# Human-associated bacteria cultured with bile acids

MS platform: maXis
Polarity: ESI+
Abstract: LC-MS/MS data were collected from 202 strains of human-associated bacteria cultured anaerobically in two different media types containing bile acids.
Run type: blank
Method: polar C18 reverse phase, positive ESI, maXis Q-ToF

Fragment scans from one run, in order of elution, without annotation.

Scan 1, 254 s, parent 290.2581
m/z:242.2376 intensity:100, m/z:290.2587 intensity:42, m/z:88.0561 intensity:39, m/z:105.0537 intensity:15, m/z:156.8706 intensity:12, m/z:234.8205 intensity:11, m/z:243.2345 intensity:10, m/z:118.0686 intensity:9, m/z:188.9032 intensity:9, m/z:243.0547 intensity:8

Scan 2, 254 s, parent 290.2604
m/z:242.2349 intensity:100, m/z:88.0559 intensity:37, m/z:243.2412 intensity:25, m/z:290.2577 intensity:20, m/z:215.0909 intensity:10, m/z:233.9283 intensity:9, m/z:244.9353 intensity:9, m/z:142.9449 intensity:8, m/z:246.8938 intensity:7, m/z:90.9546 intensity:7

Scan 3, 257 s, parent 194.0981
m/z:135.0268 intensity:100, m/z:107.0314 intensity:62, m/z:136.0322 intensity:25, m/z:79.0345 intensity:11, m/z:153.0559 intensity:8, m/z:152.9791 intensity:6, m/z:176.8784 intensity:6, m/z:98.0409 intensity:6, m/z:151.1082 intensity:6, m/z:188.9434 intensity:6

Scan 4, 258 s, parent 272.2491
m/z:254.2384 intensity:100, m/z:106.0678 intensity:66, m/z:100.0578 intensity:42, m/z:88.0555 intensity:42, m/z:272.2480 intensity:30, m/z:255.2407 intensity:28, m/z:256.2563 intensity:26, m/z:86.0409 intensity:21, m/z:102.0726 intensity:10, m/z:128.9712 intensity:10

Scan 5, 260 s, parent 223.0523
m/z:207.0211 intensity:100, m/z:208.9982 intensity:96, m/z:190.9918 intensity:63, m/z:155.9658 intensity:27, m/z:208.0187 intensity:25, m/z:179.9970 intensity:17, m/z:205.8926 intensity:17, m/z:109.0429 intensity:14, m/z:210.0074 intensity:14, m/z:192.9841 intensity:13

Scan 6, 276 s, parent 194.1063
m/z:135.0282 intensity:100, m/z:107.0305 intensity:68, m/z:84.9396 intensity:16, m/z:114.9024 intensity:12, m/z:124.0992 intensity:12, m/z:136.0332 intensity:10, m/z:152.9776 intensity:10, m/z:117.9180 intensity:9, m/z:128.0446 intensity:7, m/z:166.0787 intensity:7

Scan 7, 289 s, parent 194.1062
m/z:135.0273 intensity:100, m/z:107.0305 intensity:73, m/z:194.1024 intensity:28, m/z:160.9783 intensity:11, m/z:122.0774 intensity:10, m/z:84.0345 intensity:9, m/z:154.0467 intensity:9, m/z:99.9928 intensity:9, m/z:96.9772 intensity:8, m/z:136.0297 intensity:8

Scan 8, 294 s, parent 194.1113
m/z:135.0279 intensity:100, m/z:107.0310 intensity:57, m/z:108.0362 intensity:14, m/z:136.0327 intensity:14, m/z:106.9862 intensity:10, m/z:110.0796 intensity:10, m/z:134.0786 intensity:9, m/z:102.9863 intensity:9, m/z:137.0365 intensity:9, m/z:79.0336 intensity:9

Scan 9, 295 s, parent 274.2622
m/z:274.2661 intensity:100, m/z:254.2362 intensity:22, m/z:85.0826 intensity:21, m/z:76.9106 intensity:15, m/z:102.0712 intensity:11, m/z:158.9144 intensity:11, m/z:189.1150 intensity:11, m/z:179.1041 intensity:9, m/z:115.9834 intensity:9, m/z:168.9074 intensity:9

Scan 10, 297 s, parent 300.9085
m/z:284.2855 intensity:100, m/z:125.0555 intensity:80, m/z:88.0558 intensity:72, m/z:102.0737 intensity:67, m/z:233.1071 intensity:53, m/z:188.9036 intensity:51, m/z:275.9909 intensity:47, m/z:133.0091 intensity:45, m/z:282.2730 intensity:45, m/z:212.8501 intensity:41

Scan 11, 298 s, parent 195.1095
m/z:107.0304 intensity:100, m/z:135.0287 intensity:90, m/z:149.0873 intensity:15, m/z:79.0342 intensity:14, m/z:169.1172 intensity:12, m/z:136.0379 intensity:11, m/z:115.9861 intensity:10, m/z:91.0356 intensity:9, m/z:118.0121 intensity:9, m/z:168.8858 intensity:8

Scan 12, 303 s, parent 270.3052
m/z:270.3078 intensity:100, m/z:186.2123 intensity:28, m/z:163.0570 intensity:14, m/z:256.2563 intensity:13, m/z:249.0408 intensity:12, m/z:250.1598 intensity:11, m/z:102.1140 intensity:11, m/z:160.9072 intensity:11, m/z:100.0584 intensity:10, m/z:121.0449 intensity:10

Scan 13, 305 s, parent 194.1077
m/z:135.0283 intensity:100, m/z:107.0311 intensity:73, m/z:108.0341 intensity:18, m/z:194.1068 intensity:15, m/z:136.0326 intensity:11, m/z:124.0691 intensity:10, m/z:118.9294 intensity:9, m/z:84.0604 intensity:6, m/z:82.0490 intensity:6, m/z:98.9525 intensity:6

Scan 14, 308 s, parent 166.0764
m/z:84.9405 intensity:100, m/z:120.0640 intensity:39, m/z:107.0283 intensity:19, m/z:150.0518 intensity:11, m/z:121.0826 intensity:11, m/z:104.9864 intensity:10, m/z:134.9077 intensity:10, m/z:149.0587 intensity:9, m/z:155.9724 intensity:8

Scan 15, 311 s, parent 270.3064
m/z:270.3075 intensity:100, m/z:186.2101 intensity:36, m/z:187.2080 intensity:6, m/z:102.1070 intensity:3, m/z:100.0947 intensity:3, m/z:85.0839 intensity:2, m/z:144.9124 intensity:1, m/z:174.9692 intensity:1, m/z:263.0856 intensity:1, m/z:233.9189 intensity:1

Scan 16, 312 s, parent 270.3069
m/z:270.3062 intensity:100, m/z:186.2096 intensity:19, m/z:102.1102 intensity:6, m/z:187.2124 intensity:4, m/z:184.1950 intensity:3, m/z:100.0935 intensity:1, m/z:85.0806 intensity:1, m/z:82.9237 intensity:1, m/z:227.0939 intensity:1, m/z:100.0556 intensity:1

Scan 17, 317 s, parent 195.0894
m/z:135.0276 intensity:100, m/z:121.0108 intensity:38, m/z:107.0315 intensity:31, m/z:95.0305 intensity:21, m/z:149.0455 intensity:12, m/z:121.0613 intensity:7, m/z:137.0486 intensity:7, m/z:108.0331 intensity:6, m/z:111.9662 intensity:6, m/z:136.0288 intensity:6

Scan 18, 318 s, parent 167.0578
m/z:84.9395 intensity:100, m/z:120.0653 intensity:15, m/z:167.0616 intensity:9, m/z:125.0560 intensity:8, m/z:96.0254 intensity:8, m/z:103.0352 intensity:8, m/z:84.9962 intensity:4

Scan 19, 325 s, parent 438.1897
m/z:128.9340 intensity:100, m/z:266.8723 intensity:75, m/z:193.1078 intensity:59, m/z:208.9166 intensity:52, m/z:368.8665 intensity:50, m/z:205.1502 intensity:47, m/z:128.9185 intensity:45, m/z:186.9370 intensity:44, m/z:329.8600 intensity:44, m/z:123.0224 intensity:43

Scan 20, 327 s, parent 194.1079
m/z:135.0267 intensity:100, m/z:107.0309 intensity:81, m/z:105.0256 intensity:14, m/z:107.0674 intensity:10, m/z:109.9363 intensity:10, m/z:147.0656 intensity:9, m/z:177.0779 intensity:8, m/z:84.0235 intensity:8, m/z:139.0246 intensity:7, m/z:136.0300 intensity:5

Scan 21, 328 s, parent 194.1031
m/z:135.0284 intensity:100, m/z:107.0313 intensity:52, m/z:121.0126 intensity:11, m/z:95.0280 intensity:9, m/z:98.0417 intensity:9, m/z:147.0644 intensity:7, m/z:178.0891 intensity:7, m/z:109.9054 intensity:6, m/z:82.0509 intensity:5, m/z:135.0019 intensity:5

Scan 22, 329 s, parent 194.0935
m/z:135.0279 intensity:100, m/z:107.0316 intensity:64, m/z:98.0396 intensity:15, m/z:136.0324 intensity:12, m/z:192.1031 intensity:10, m/z:103.0374 intensity:8, m/z:77.0165 intensity:8, m/z:127.0116 intensity:8, m/z:95.0289 intensity:7, m/z:149.0004 intensity:7

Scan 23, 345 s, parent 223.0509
m/z:207.0197 intensity:100, m/z:190.9862 intensity:53, m/z:116.9576 intensity:43, m/z:208.0226 intensity:30, m/z:91.0354 intensity:29, m/z:101.9332 intensity:24, m/z:111.0625 intensity:21, m/z:119.0294 intensity:21, m/z:121.0461 intensity:20, m/z:208.9966 intensity:20

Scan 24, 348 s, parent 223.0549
m/z:208.9968 intensity:100, m/z:174.9708 intensity:79, m/z:151.0150 intensity:50, m/z:192.9199 intensity:44, m/z:180.9428 intensity:38, m/z:156.8723 intensity:37, m/z:163.0960 intensity:36, m/z:191.9890 intensity:36, m/z:163.0250 intensity:33, m/z:190.9901 intensity:29

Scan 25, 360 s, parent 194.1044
m/z:135.0287 intensity:100, m/z:107.0310 intensity:35, m/z:105.0569 intensity:14, m/z:136.0299 intensity:12, m/z:84.0644 intensity:8, m/z:133.0479 intensity:8, m/z:134.9059 intensity:8, m/z:154.0625 intensity:7, m/z:167.0627 intensity:6, m/z:90.0221 intensity:4

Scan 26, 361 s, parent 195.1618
m/z:135.0268 intensity:100, m/z:107.0313 intensity:49, m/z:136.0327 intensity:20, m/z:95.0305 intensity:11, m/z:79.0353 intensity:10, m/z:139.0944 intensity:9, m/z:98.0418 intensity:7, m/z:108.0339 intensity:6, m/z:114.0250 intensity:6, m/z:137.0330 intensity:5

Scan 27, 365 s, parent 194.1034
m/z:135.0271 intensity:100, m/z:107.0310 intensity:85, m/z:158.9881 intensity:11, m/z:148.9977 intensity:8, m/z:136.0314 intensity:8, m/z:152.9348 intensity:7, m/z:98.0411 intensity:7, m/z:118.9018 intensity:7, m/z:140.9315 intensity:7, m/z:154.0625 intensity:7

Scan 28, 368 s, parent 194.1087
m/z:135.0283 intensity:100, m/z:107.0322 intensity:35, m/z:136.0315 intensity:23, m/z:105.0519 intensity:11, m/z:77.0169 intensity:9, m/z:138.9882 intensity:6, m/z:120.9388 intensity:5

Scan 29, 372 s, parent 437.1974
m/z:217.0395 intensity:100, m/z:222.1195 intensity:95, m/z:361.1651 intensity:91, m/z:304.8815 intensity:82, m/z:157.0511 intensity:68, m/z:180.0897 intensity:68, m/z:128.9374 intensity:66, m/z:435.1872 intensity:66, m/z:126.0368 intensity:64, m/z:209.0356 intensity:62

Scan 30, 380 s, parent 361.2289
m/z:361.2281 intensity:100, m/z:90.9576 intensity:25, m/z:226.9392 intensity:13, m/z:158.9476 intensity:12, m/z:359.2833 intensity:6, m/z:97.0431 intensity:6, m/z:121.0848 intensity:6, m/z:137.0807 intensity:5, m/z:110.9943 intensity:5, m/z:299.1785 intensity:5
